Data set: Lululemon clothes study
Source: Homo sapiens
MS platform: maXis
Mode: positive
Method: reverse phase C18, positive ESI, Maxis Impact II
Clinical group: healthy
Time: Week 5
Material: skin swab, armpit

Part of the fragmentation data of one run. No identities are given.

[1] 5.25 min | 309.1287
(309.1306,100); (280.1411,16); (257.2018,15); (157.1087,14); (191.1796,13); (251.1725,12); (113.0678,11); (207.1369,10); (267.0580,10); (232.8506,10)

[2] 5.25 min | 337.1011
(337.1055,100); (335.2169,84); (181.1057,29); (192.0921,24); (248.1015,24); (127.0737,22); (113.0678,20); (289.2504,20); (107.0513,19); (130.0952,19)

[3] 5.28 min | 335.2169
(333.2065,100); (285.0966,74); (277.1465,71); (289.1426,69); (149.0987,64); (272.1465,64); (237.1310,62); (222.0781,60); (263.0899,60); (330.1708,60)

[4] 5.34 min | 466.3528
(466.3542,100); (260.1520,25); (133.0903,23); (391.2172,21); (171.0779,18); (119.0858,18); (250.8351,18); (463.1986,18); (440.8446,17); (235.0714,17)

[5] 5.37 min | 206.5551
(105.0331,100); (204.0583,26); (106.0359,22); (179.0022,18); (186.0409,12); (160.9913,10); (195.0463,9); (197.0424,8); (105.0546,8); (195.1628,7)

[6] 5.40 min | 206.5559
(105.0333,100); (179.0033,38); (106.0374,21); (197.0110,18); (195.0517,18); (95.0882,12); (204.0576,10); (160.9902,9); (160.9615,8); (180.0089,7)

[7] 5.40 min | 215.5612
(105.0330,100); (179.0096,38); (160.9899,36); (195.0504,35); (106.0340,27); (197.0147,27); (178.9925,25); (97.1009,21); (199.0128,21); (180.0089,15)

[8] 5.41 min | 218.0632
(105.0336,100); (215.0224,60); (197.0116,31); (179.0000,25); (106.0366,24); (195.0474,15); (160.9874,10); (204.0556,9); (178.9816,9); (104.8765,8)

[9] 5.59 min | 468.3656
(468.3694,100); (189.1096,33); (120.0463,32); (291.8888,32); (389.0936,30); (416.2115,30); (141.1324,29); (144.1028,29); (187.1102,29); (445.7511,29)

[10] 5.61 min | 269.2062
(269.2095,100); (267.1528,14); (251.2027,12); (234.1991,10); (153.1305,8); (257.3203,3)

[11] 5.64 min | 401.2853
(401.2850,100); (382.7476,19); (323.1306,15); (263.0608,15); (243.0928,14); (360.1435,14); (191.1056,12); (109.1011,12); (239.1069,12); (176.0999,11)

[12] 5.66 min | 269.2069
(269.2082,100); (248.1644,12); (119.0923,11); (184.0767,9); (158.1039,8); (233.0969,8); (187.0199,7); (93.0676,7); (195.0959,7); (201.0234,7)

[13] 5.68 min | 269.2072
(269.2073,100); (135.1173,13); (153.1304,13); (251.1948,11); (253.0477,11); (223.0225,9); (201.0149,8); (233.1881,5)

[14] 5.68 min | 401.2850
(401.2881,100); (279.1489,6); (377.1187,6); (319.1617,6); (282.2284,6); (398.3034,6); (114.0589,6); (266.9215,6); (95.0861,5); (239.1344,5)

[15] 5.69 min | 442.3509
(442.3526,100); (423.3332,16); (298.1512,15); (85.0338,13); (406.1917,12); (125.1282,12); (350.1640,11); (311.1646,11); (183.0675,10); (97.0968,10)

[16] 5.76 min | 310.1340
(310.1349,100); (291.1968,58); (291.2456,38); (157.0889,36); (193.1174,33); (202.0780,27); (121.1023,26); (251.1443,25); (243.0926,24); (274.0946,22)

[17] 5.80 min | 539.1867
(539.1910,100); (537.3435,27); (93.0695,22); (173.0919,19); (507.4990,19); (481.0905,17); (225.1569,16); (347.1406,16); (532.6526,16); (521.3242,16)

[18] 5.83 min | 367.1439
(367.1444,100); (287.1886,94); (269.1795,83); (305.2002,54); (349.0562,49); (365.1349,42); (243.1632,41); (261.1741,38); (225.1299,36); (351.1183,33)

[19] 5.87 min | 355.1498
(355.1523,100); (353.1572,8); (148.0583,3); (245.2236,2); (263.0779,2); (142.9385,2); (353.2265,2); (123.1169,2); (130.0498,2); (295.1893,2)

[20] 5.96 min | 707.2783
(365.1354,100); (366.1386,16); (365.0045,6); (295.0713,6); (156.1119,6); (679.1658,6); (209.1223,5); (368.1540,5); (205.1185,5); (367.3291,5)

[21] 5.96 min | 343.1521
(163.0741,100); (296.2940,43); (341.3471,37); (164.0758,26); (297.3035,24); (241.2332,22); (256.1618,21); (105.0349,18); (163.1110,18); (173.0658,18)

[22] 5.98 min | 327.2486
(327.2498,100); (310.3150,21); (234.1104,13); (249.0686,13); (217.0817,12); (240.9795,11); (161.1407,11); (261.1260,10); (280.2112,10); (295.1156,10)

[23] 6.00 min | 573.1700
(573.1730,100); (452.1347,11); (261.1906,7); (131.0899,6); (445.2713,6); (113.0595,6); (318.6747,6); (251.0592,6); (361.1040,6); (439.2823,5)

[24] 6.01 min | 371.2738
(371.2788,100); (187.0324,28); (275.2567,26); (85.0302,21); (268.2609,21); (355.2170,21); (107.0715,20); (281.1391,18); (247.1554,17); (189.1121,16)

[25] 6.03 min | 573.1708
(573.1767,100); (365.1346,26); (445.2878,12); (183.0945,12); (424.2612,12); (570.3043,12); (259.9335,11); (356.1621,11); (553.2368,11); (565.7100,10)

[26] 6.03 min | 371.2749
(371.2767,100); (208.9812,32); (97.1007,31); (281.2357,27); (351.7021,27); (360.1620,26); (245.0714,23); (154.9273,22); (227.1396,22); (268.2601,22)

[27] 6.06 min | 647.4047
(647.4068,100); (179.0476,13); (173.0628,12); (145.0584,11); (365.1335,10); (645.3123,9); (199.1553,8); (185.0637,7); (305.2032,7); (162.0187,7)

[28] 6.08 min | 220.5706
(105.0324,100); (215.0195,54); (218.0686,24); (198.0162,22); (160.9900,21); (191.1108,21); (197.0115,21); (121.1000,20); (209.0574,20); (179.0063,20)

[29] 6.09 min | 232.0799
(105.0329,100); (215.0206,64); (106.0350,36); (163.0727,36); (160.9942,34); (179.0024,31); (209.0611,23); (197.0115,20); (209.0801,19); (218.0715,18)

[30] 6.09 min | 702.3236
(365.1353,100); (163.0753,27); (343.1526,10); (360.1811,6); (344.1529,4); (164.0754,4)

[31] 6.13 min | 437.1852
(437.1869,100); (375.2430,29); (341.2690,21); (357.2260,21); (243.1615,18); (421.2176,16); (331.2141,16); (417.1252,15); (287.1846,15); (373.2303,15)

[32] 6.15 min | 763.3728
(365.1352,100); (341.2646,94); (421.2315,64); (221.0558,45); (437.1929,37); (419.2874,32); (179.0406,32); (342.2800,31); (443.2204,30); (119.0862,27)

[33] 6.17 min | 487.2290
(487.2324,100); (195.0578,8); (423.4717,8); (485.3392,8); (404.2733,8); (201.0582,7); (99.0834,7); (407.3905,7); (385.1448,7); (89.0621,7)

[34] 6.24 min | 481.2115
(481.2132,100); (401.2607,54); (419.2657,51); (331.2167,40); (375.2446,39); (287.1890,33); (305.1931,23); (349.2224,23); (225.1507,22); (226.1558,21)

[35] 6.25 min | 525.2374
(525.2434,100); (445.2835,51); (331.2172,25); (446.2835,16); (251.0846,15); (225.1593,13); (233.0705,13); (261.1734,13); (386.4073,12); (219.1233,11)

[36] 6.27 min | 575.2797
(575.2855,100); (455.3345,14); (573.3372,9); (336.8623,4); (555.4268,4); (200.1379,4); (403.2593,4); (456.3397,4); (495.3312,4); (87.0436,4)

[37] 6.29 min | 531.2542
(531.2577,100); (451.3609,10); (210.0996,4); (452.3689,4); (237.0601,4); (449.2846,4); (345.2953,4); (139.1095,4); (189.0899,4); (529.3558,3)

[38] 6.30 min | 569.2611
(569.2676,100); (567.2195,36); (489.3092,22); (375.2430,14); (251.0756,13); (347.1161,13); (243.1628,11); (277.0967,11); (287.1870,10); (233.0737,10)

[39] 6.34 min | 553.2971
(473.3436,100); (474.3475,22); (429.3161,8); (515.2501,8); (452.3737,7); (551.6695,7); (538.0034,6); (365.1420,6); (551.2797,6); (519.3129,6)

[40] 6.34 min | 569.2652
(569.2668,100); (489.3080,62); (567.2234,43); (233.0676,22); (419.2735,18); (382.2103,15); (331.2194,15); (375.2399,15); (401.2569,15); (357.2343,13)

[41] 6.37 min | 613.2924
(613.2973,100); (533.3364,15); (251.0812,15); (233.0667,14); (277.0920,14); (489.3148,10); (303.1135,10); (534.3467,10); (313.2025,9); (485.2545,9)

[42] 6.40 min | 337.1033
(337.1030,100); (133.1018,27); (175.1075,27); (335.1903,22); (208.8834,18); (142.9455,17); (181.1166,17); (269.0635,16); (280.2548,16); (223.1267,16)

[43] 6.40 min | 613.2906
(613.2946,100); (533.3313,57); (313.2142,27); (435.1513,26); (233.0705,25); (251.0744,23); (207.0598,21); (611.3126,21); (345.8250,19); (208.0525,19)

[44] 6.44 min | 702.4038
(605.4237,100); (606.4329,36); (607.4285,16); (533.3351,12); (385.4062,10); (285.1542,10); (520.7216,10); (233.0620,9); (649.9327,9); (153.1284,8)

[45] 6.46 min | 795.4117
(795.4185,100); (675.4684,30); (676.4611,15); (693.4712,6); (715.5213,4); (407.2968,4); (249.8743,4); (694.4814,4); (151.0724,4); (231.1281,4)

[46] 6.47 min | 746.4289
(649.4508,100); (650.4514,28); (651.4600,15); (303.1100,10); (428.1923,10); (541.8486,10); (179.0509,10); (259.0805,10); (419.2802,9); (189.1121,9)

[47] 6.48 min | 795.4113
(795.4164,100); (675.4653,16); (676.4987,10); (695.4853,8); (693.4754,7); (676.4662,6); (287.1446,6); (83.0494,6); (401.2586,6); (741.9622,5)

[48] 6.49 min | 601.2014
(601.2048,100); (518.0839,31); (519.3776,30); (553.8702,29); (556.8503,23); (133.0835,23); (381.0860,23); (518.3670,20); (189.1067,18); (234.1352,18)

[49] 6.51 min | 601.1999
(601.2015,100); (185.1160,25); (133.0859,21); (233.0753,21); (563.3358,16); (564.8682,16); (375.2422,16); (193.1042,14); (244.1437,14); (462.8822,14)

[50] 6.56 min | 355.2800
(355.2844,100); (353.1718,34); (325.1421,33); (331.3083,33); (107.0742,26); (251.0089,24); (288.9199,24); (345.7068,24); (338.3482,23); (117.0648,22)

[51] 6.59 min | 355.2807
(355.2823,100); (123.0761,23); (81.0686,19); (281.1722,19); (265.1642,19); (275.2662,17); (107.0493,17); (331.3040,17); (213.1591,16); (288.9221,16)

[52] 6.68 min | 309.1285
(309.1309,100); (209.0702,14); (307.1689,13); (264.8818,13); (200.8537,12); (98.1020,11); (210.0966,9); (307.2248,8); (273.2540,8); (231.2062,7)

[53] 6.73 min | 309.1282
(309.1301,100); (230.8619,11); (274.8275,11); (293.3264,11); (240.1029,10); (276.8749,9); (290.8860,7); (123.0410,5); (291.1680,4); (132.8792,2)

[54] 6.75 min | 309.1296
(309.1284,100); (143.1050,7); (215.9799,7); (305.0022,7); (135.1058,6); (172.0194,5); (230.1358,5); (291.1945,5); (187.1261,4); (179.1280,4)

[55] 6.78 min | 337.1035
(337.1052,100); (311.0281,18); (335.2891,15); (290.2103,13); (320.8543,12); (264.8987,9)

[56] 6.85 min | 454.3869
(454.3889,100); (395.3192,26); (451.2958,22); (316.0815,20); (382.1675,20); (451.2656,19); (217.1232,17); (151.1116,16); (445.1667,16); (283.1933,15)

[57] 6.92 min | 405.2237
(325.2737,100); (326.2775,28); (403.2899,28); (367.1963,21); (287.8676,20); (326.2133,19); (327.2753,19); (348.2965,17); (403.0081,12); (224.1546,10)

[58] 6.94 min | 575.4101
(575.4136,100); (307.3548,10); (540.9544,10); (370.9261,9); (242.2863,9); (263.0770,9); (369.2366,9); (81.0705,8); (252.8485,8); (332.8504,8)

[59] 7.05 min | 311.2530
(311.2571,100); (309.1445,10); (255.1172,9); (237.1274,9); (287.1710,9); (135.1195,8); (268.2961,7); (267.9048,7); (283.0987,7); (163.1439,6)

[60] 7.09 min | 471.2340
(471.2361,100); (402.6917,18); (391.3427,17); (434.8150,17); (149.1035,16); (469.3796,16); (345.2069,16); (268.1269,15); (295.1467,14); (142.9360,14)

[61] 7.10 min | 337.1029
(337.1058,100); (171.9961,18); (335.2926,14); (319.8953,13); (181.0014,12); (277.2193,11); (301.2128,11); (319.1868,8)

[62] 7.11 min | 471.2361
(471.2412,100); (391.3412,52); (391.2847,25); (195.1237,23); (392.3390,22); (109.0657,20); (89.0618,17); (241.2457,17); (359.1010,17); (177.1121,16)

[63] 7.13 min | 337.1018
(337.1060,100); (277.8335,18); (324.2884,16); (335.2239,16); (175.1316,15); (131.0856,14); (334.7282,8); (176.8330,3); (184.9400,3); (317.6593,3)

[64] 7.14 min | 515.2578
(435.3692,100); (304.2383,86); (334.9031,86); (482.3018,86); (197.1490,77); (482.8189,77); (395.3117,72); (278.0759,70); (457.2185,65); (469.7762,60)

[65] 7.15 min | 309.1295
(309.1301,100); (228.8749,11); (276.8724,10); (97.1028,9); (291.1608,9); (200.8598,6); (258.8625,6); (123.0386,5); (251.1255,5); (265.0445,3)

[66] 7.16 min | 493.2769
(413.3274,100); (414.3311,19); (413.2651,12); (273.1197,11); (193.8713,11); (362.2895,11); (314.8680,10); (491.3005,10); (450.2608,9); (87.0492,9)

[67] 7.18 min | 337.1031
(337.1011,100); (257.1953,14); (124.0345,13); (149.0546,13); (286.9078,11); (329.1901,11); (249.1282,10); (249.9870,10); (310.8202,10); (256.2253,9)

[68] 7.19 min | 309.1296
(309.1258,100); (177.9915,27); (181.1619,22); (165.1621,17); (159.1119,16); (218.8663,16); (189.0077,14); (212.8537,14); (269.1350,12); (217.1315,11)

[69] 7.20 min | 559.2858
(559.2891,100); (439.3370,5); (435.3088,3); (171.1116,3); (300.2730,3); (177.1079,3); (440.3388,3); (479.3340,3); (291.8881,3); (333.1368,3)

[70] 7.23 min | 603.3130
(603.3159,100); (265.0962,6); (483.3674,6); (195.1015,6); (255.0030,5); (480.0476,5); (484.3655,5); (133.0834,5); (263.1672,5); (523.4140,5)

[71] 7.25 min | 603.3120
(603.3173,100); (483.3785,15); (315.9086,10); (484.3741,10); (185.0133,9); (524.3529,8); (199.1171,7); (260.1464,7); (471.5220,7); (239.0828,7)

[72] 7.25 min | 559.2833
(559.2914,100); (171.1018,20); (141.0948,19); (313.2665,13); (524.7787,12); (280.1189,11); (479.3975,11); (111.0738,11); (113.1297,11); (177.1139,10)

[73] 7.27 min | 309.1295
(309.1309,100); (292.0586,12); (125.1328,10); (182.0344,9); (246.2171,8); (157.1189,8); (307.1138,8); (218.8726,6); (272.8729,5); (138.1600,3)

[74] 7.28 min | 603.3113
(603.3171,100); (548.4138,11); (242.2861,10); (483.3694,9); (503.3179,9); (264.2540,9); (342.3085,9); (365.1304,8); (601.3729,8); (191.1744,8)

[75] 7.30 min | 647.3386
(647.3401,100); (527.3935,19); (644.9160,8); (239.0848,8); (402.3033,5); (528.3898,5); (265.1055,4); (353.2260,4); (536.1972,4); (371.2205,4)

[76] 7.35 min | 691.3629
(691.3671,100); (571.4207,12); (572.4288,9); (689.4557,6); (337.1012,5); (171.1120,5); (338.0993,5); (581.4017,5); (283.1028,4); (573.4231,4)

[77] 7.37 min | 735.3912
(735.3948,100); (615.4433,18); (616.4660,14); (227.0949,8); (527.2350,8); (561.0642,8); (617.4390,7); (635.4925,7); (538.1650,7); (230.9980,7)

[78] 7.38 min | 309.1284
(309.1322,100); (259.8697,19); (166.1391,17); (133.1065,15); (200.8684,15); (194.1238,15); (220.8778,13); (163.1443,9); (237.1863,9); (127.1099,8)

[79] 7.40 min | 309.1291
(309.1315,100); (307.1576,24); (247.0424,16); (200.8624,13); (164.0941,12); (194.8734,12); (245.2365,12); (252.8386,12); (280.0146,12); (292.8313,12)

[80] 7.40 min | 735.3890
(735.3937,100); (247.1270,12); (635.4462,10); (436.2983,8); (231.0611,8); (616.4401,8); (579.2369,8); (733.2314,8); (89.0561,8); (283.1793,8)

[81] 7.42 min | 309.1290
(309.1306,100); (204.9100,18); (153.0883,17); (212.1655,16); (201.8654,11)

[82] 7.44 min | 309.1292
(309.1291,100); (184.8544,21); (101.0590,12); (307.2597,12); (263.9686,11); (306.8723,11); (307.1305,11); (197.1063,9); (307.1581,9); (264.8526,7)

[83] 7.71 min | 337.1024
(337.1027,100); (335.2390,15); (273.1425,14); (265.2518,12); (319.3254,12); (241.0692,10); (296.0128,10); (317.1795,8)

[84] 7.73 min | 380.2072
(357.1909,100); (361.3431,75); (243.0684,60); (321.2758,58); (89.0563,54); (187.0063,53); (189.0016,49); (157.0318,47); (227.1012,47); (363.3371,47)

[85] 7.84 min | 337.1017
(337.1051,100); (93.0639,18); (331.8808,16); (335.1723,15); (316.9139,13); (310.8419,13); (290.2440,12); (335.2963,11); (335.1468,10); (164.1454,9)

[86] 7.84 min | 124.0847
(124.0874,100); (75.9503,15)

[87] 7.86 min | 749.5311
(749.5363,100); (746.6179,17); (349.1403,16); (235.2090,15); (350.2836,15); (746.4493,15); (505.8051,14); (565.0948,13); (233.0789,12); (134.0939,12)

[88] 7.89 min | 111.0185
(108.5177,100); (109.5144,23); (99.5114,22); (90.5263,21); (100.5074,20); (97.0106,16); (100.3838,9)

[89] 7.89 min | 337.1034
(337.1032,100); (118.9664,18); (163.0095,16); (116.9441,15); (277.1797,15); (321.3111,15); (257.1033,14); (335.1797,11); (183.1702,8); (295.3557,3)

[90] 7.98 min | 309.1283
(309.1323,100); (276.8772,23); (209.1450,17); (218.8632,14)

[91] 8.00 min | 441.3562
(441.3505,100); (202.8569,35); (95.0840,33); (231.2182,30); (374.8783,18); (343.9677,16); (439.5108,14); (162.9098,12)

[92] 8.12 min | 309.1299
(309.1299,100); (262.8507,13); (249.0971,10); (307.0403,10); (184.8476,8); (214.8635,8)

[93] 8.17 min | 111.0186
(110.0139,100); (111.0902,71); (110.0692,49); (111.0650,44)

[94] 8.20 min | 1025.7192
(1025.7275,100); (377.2657,13); (853.6091,10); (174.1495,10); (517.2312,8); (939.7428,8); (1007.5146,7); (1021.7556,7); (1021.8256,7); (564.3655,7)

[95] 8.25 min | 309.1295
(309.1305,100); (219.0553,16); (258.8657,15); (290.8823,14); (262.8670,12); (201.8631,11); (306.9010,9); (187.0991,9); (227.0859,6)

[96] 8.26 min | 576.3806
(576.3852,100); (89.0599,30); (97.0998,25); (105.0682,24); (263.1413,24); (574.4178,24); (565.3738,23); (566.8948,21); (177.1138,21); (573.9293,21)

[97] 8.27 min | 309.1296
(309.1317,100); (175.0363,20); (134.0800,11); (255.2352,11); (213.1853,10); (262.8571,9); (273.1853,9); (219.8753,8); (307.1659,7)

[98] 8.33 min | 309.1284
(309.1292,100); (218.8640,14); (291.8718,14); (307.1385,10); (260.8596,8); (304.0089,5)

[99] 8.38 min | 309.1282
(309.1300,100); (117.0947,13); (294.2780,12); (254.8692,12); (125.0880,11); (156.0024,10); (252.8290,10); (190.9924,6); (262.8601,6); (231.9944,4)

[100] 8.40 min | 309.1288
(309.1288,100); (270.9316,25); (219.8662,17); (248.8830,17); (290.8273,17); (240.1052,15); (226.9533,7)

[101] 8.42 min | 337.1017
(337.1060,100); (97.0831,24); (239.0913,24); (282.2820,22); (126.0947,20); (301.8351,17); (162.9025,15); (319.1866,9)

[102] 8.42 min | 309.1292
(309.1310,100); (184.8827,17); (262.8280,9); (306.8937,8); (166.0926,6); (268.2865,5); (221.1143,3)

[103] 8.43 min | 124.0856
(124.0852,100); (83.0602,32); (93.9611,32)

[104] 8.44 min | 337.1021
(337.1031,100); (97.1007,12); (270.0016,10); (321.3141,9); (321.2070,8); (321.6640,6); (214.9041,3)

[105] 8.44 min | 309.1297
(309.1341,100); (172.9793,21); (265.8293,17); (147.0797,10); (283.7325,9); (289.1014,7)

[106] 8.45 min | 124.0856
(124.0858,100); (124.1075,15); (123.0902,14); (124.1230,14); (124.0410,13); (123.9367,5)

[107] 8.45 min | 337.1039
(337.1035,100); (321.2671,21); (240.2407,15); (296.1663,14); (225.1625,13); (271.8401,13); (303.2962,10); (335.1639,9)

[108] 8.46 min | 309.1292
(309.1282,100); (249.1467,16); (180.1739,14); (252.8634,13); (269.2817,13); (215.1432,11); (291.2516,10); (307.1302,10)

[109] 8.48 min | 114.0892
(114.0901,100); (114.0567,27); (114.0737,23); (114.0291,21); (114.1205,17)

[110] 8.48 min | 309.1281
(309.1305,100); (307.2005,19); (95.0860,15); (252.1454,13); (209.0789,11); (307.1272,11); (255.9130,11); (184.8850,9); (307.2773,5)

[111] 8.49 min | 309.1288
(309.1304,100); (169.1222,15); (237.8890,12); (197.0788,10); (90.9644,9); (262.8799,9); (180.2092,8)

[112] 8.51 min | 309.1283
(309.1282,100); (101.0593,13); (168.9513,13); (163.0958,12); (168.8659,10); (265.9336,9); (307.1417,9); (307.1870,8); (270.2835,6)

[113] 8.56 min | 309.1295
(309.1333,100); (242.9283,15); (151.8764,3)

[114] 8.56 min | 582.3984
(173.1518,100); (580.4402,46); (214.1609,44); (233.1704,33); (344.8080,33); (505.3311,33); (117.0886,31); (307.2607,31); (115.1107,30); (311.2145,30)

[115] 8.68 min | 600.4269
(115.1118,100); (175.1319,41); (173.1528,39); (117.0919,36); (243.1734,26); (233.1974,26); (309.2252,23); (233.2491,22); (273.1624,22); (81.0345,22)

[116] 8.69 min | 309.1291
(309.1289,100); (162.8848,22); (199.0856,14); (135.0433,13); (90.9777,11); (223.0970,9)

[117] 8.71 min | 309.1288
(151.1114,100); (173.0711,95); (165.1188,73); (263.1575,70); (238.8789,62); (284.9248,57); (307.1450,54); (240.8529,38)

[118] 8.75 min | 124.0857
(124.0863,100); (124.1296,12); (123.0904,12); (124.0362,9); (124.1096,9); (123.9633,8)
